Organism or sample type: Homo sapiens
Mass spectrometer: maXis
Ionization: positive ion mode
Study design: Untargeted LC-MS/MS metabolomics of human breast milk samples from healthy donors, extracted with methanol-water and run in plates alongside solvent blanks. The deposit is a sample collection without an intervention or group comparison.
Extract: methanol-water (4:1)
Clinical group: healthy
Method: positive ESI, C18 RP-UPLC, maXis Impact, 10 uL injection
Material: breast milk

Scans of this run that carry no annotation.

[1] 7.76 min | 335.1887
116.9831	96
128.9848	81
130.9988	91
140.9841	127
153.9896	222
165.0027	80
174.9891	232
176.9823	78
179.0368	129
184.9845	128
187.0040	119
198.9993	79
213.0371	82
284.1243	82
317.1780	785
318.1850	148
333.1530	112
335.1909	999

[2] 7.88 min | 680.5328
112.0275	38
223.0480	39
231.1419	117
350.2575	153
350.7589	62
351.2576	21
353.2656	999
354.2704	74
387.2416	26

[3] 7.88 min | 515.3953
112.0279	579
131.0026	125
149.0118	87
167.0229	240
191.0255	64
223.0494	999
224.0573	58
231.1412	696
239.2363	88
295.1967	154
313.2081	199
331.2162	605
332.2236	86
350.2555	403
350.7674	114
387.2393	369
388.2443	106
405.2613	104

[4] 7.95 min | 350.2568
93.0692	85
111.1209	74
131.0019	276
149.0110	100
167.0248	107
174.9893	66
203.0194	83
223.0529	150
239.2354	92
240.2451	97
257.2505	76
295.1947	156
313.2043	336
313.2746	189
314.2754	92
325.1408	100
329.2054	93
331.2162	999

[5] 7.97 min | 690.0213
208.9934	199
239.2363	999
240.1289	544
241.0210	887
243.0166	368
313.2730	752
355.2744	280
359.2412	480
360.2467	247
387.2052	368
402.2207	271
403.2142	459
405.2151	971
406.2159	212
407.2084	468
461.2449	395
479.2517	666
481.2485	281

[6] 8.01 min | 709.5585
184.0746	23
353.2668	947
354.2689	178
379.2820	999
380.2845	218
381.2867	40

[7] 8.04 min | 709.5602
343.1927	21
353.2656	999
354.2687	201
355.2744	29
379.2815	872
380.2845	176

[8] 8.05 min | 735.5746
184.0734	321
185.0717	29
343.1918	31
349.2073	52
361.2000	23
379.2820	999
380.2856	172
381.2920	44

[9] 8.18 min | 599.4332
319.1959	239
320.1994	39
337.2047	999
338.2107	175
339.2249	26
355.2152	179
356.2202	31

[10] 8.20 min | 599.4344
319.1954	311
320.2009	47
337.2060	999
338.2086	164
339.2067	32
339.2327	22
355.2180	251
356.2177	33

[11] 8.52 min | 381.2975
130.9980	469
140.9850	404
143.0024	350
149.0099	334
153.0209	282
156.9772	300
157.0159	265
167.0366	373
170.9949	633
174.9897	667
185.0119	999
187.0056	365
189.0060	984
191.0046	389
199.0257	372
203.0203	427
217.0367	242
381.2990	380

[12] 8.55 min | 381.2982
130.9985	469
142.9995	245
153.0201	283
157.0143	234
159.0119	217
161.0117	268
163.0070	250
170.9970	379
171.0304	245
174.9910	735
176.9864	232
185.0112	797
189.0067	999
191.0020	349
195.0648	292
199.0262	550
203.0210	482
213.0414	253

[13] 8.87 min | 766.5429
91.0611	73
133.0995	150
164.0118	121
184.0745	767
203.1750	90
218.9796	72
265.2616	105
330.2763	89
339.2882	485
341.3095	155
423.7404	75
494.1166	71
603.5312	168
625.5184	999
626.5250	655
627.5300	357
628.5325	141
766.5331	251

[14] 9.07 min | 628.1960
167.0546	116
223.0667	598
224.0636	126
225.0465	519
268.0106	109
281.0489	113
285.0081	248
286.0077	148
299.0624	450
300.0593	201
342.0234	128
355.0691	999
356.0674	282
357.0709	173
359.0250	263
360.0295	118
371.1072	162
429.0913	126

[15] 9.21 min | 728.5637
83.0867	23
98.1074	22
107.0842	22
184.0741	999
185.0788	50
263.2442	24
335.2574	24
337.2716	215
338.2761	65
339.2935	55
362.3724	27
363.2929	23
365.1367	26
389.2511	29
466.3361	23
505.3413	27
621.4235	34
728.5665	41

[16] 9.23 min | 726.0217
109.1022	239
175.1463	245
184.0742	528
266.2822	208
307.2957	188
331.2107	143
337.1022	144
337.2773	999
339.2957	185
361.2759	383
362.2831	147
364.2643	284
389.2509	188
445.2734	154
447.2967	143
542.4945	169
563.3773	212
679.4717	150

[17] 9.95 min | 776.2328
167.0554	165
223.0640	327
225.0405	113
281.0518	109
285.0083	201
297.0818	85
299.0618	470
300.0681	103
355.0710	999
356.0689	249
357.0686	135
359.0272	286
360.0305	96
371.1006	226
372.1044	110
373.1008	95
429.0893	167
430.0807	124

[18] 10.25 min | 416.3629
108.0450	37
139.0833	42
145.1027	40
149.0974	37
150.0682	477
151.0748	999
152.0768	32
173.0964	35
175.9935	32
177.0915	100
178.0948	36
191.1067	312
192.1078	35
261.8950	41
296.1004	38
369.2721	34
398.3691	41
416.3618	324

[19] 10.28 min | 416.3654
110.0752	23
121.0668	48
122.0701	40
123.0787	100
149.0961	39
150.0663	276
151.0748	999
152.0817	146
153.0860	23
162.0995	35
164.0831	22
173.0942	52
176.0845	35
177.0913	140
191.1083	326
192.1094	61
205.1188	57
416.3641	305
